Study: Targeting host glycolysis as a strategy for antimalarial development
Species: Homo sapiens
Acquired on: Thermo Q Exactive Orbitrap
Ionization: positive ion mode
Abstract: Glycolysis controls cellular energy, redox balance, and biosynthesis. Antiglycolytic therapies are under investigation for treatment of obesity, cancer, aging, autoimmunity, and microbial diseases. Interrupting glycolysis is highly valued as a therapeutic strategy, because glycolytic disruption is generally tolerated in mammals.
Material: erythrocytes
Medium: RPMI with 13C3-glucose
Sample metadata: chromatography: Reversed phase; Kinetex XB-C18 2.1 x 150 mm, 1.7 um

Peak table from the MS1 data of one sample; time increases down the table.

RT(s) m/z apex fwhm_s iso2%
4 129.055 8.4e4 16 -
5 152.115 3.6e4 5 -
7 131.123 5.2e4 10 -
7 165.066 4.6e4 3 -
7 147.055 3.7e4 6 -
7 91.040 3.7e4 5 -
8 131.114 4.4e4 5 -
8 103.059 3.7e4 5 -
9 159.964 4.2e4 3 -
9 130.933 4.2e4 6 -
10 135.928 5.9e4 21 -
11 371.315 4.8e4 11 -
11 229.216 4.6e4 9 -
11 71.086 4.4e4 8 -
13 245.079 4.8e4 11 -
13 103.051 4.5e4 5 -
13 179.143 4.0e4 3 -
13 97.077 4.0e4 10 -
13 169.061 4.0e4 5 -
13 181.951 3.9e4 8 -
13 194.081 3.4e4 5 -
14 159.964 4.6e4 5 -
14 286.958 4.5e4 6 -
14 430.888 5.0e4 5 -
14 165.066 4.0e4 5 -
15 131.123 6.5e4 3 -
18 152.128 1.3e5 10 -
18 79.029 6.7e4 12 -
19 171.101 8.4e4 9 -
19 324.217 7.0e4 6 -
19 175.148 6.7e4 25 -
19 129.054 6.2e4 7 -
19 159.965 6.0e4 5 -
19 225.185 5.6e4 5 -
20 236.209 6.2e4 10 -
20 71.086 5.2e4 12 -
20 179.143 5.1e4 6 -
20 229.216 5.1e4 8 -
20 217.195 5.1e4 7 -
20 152.115 4.5e4 10 -
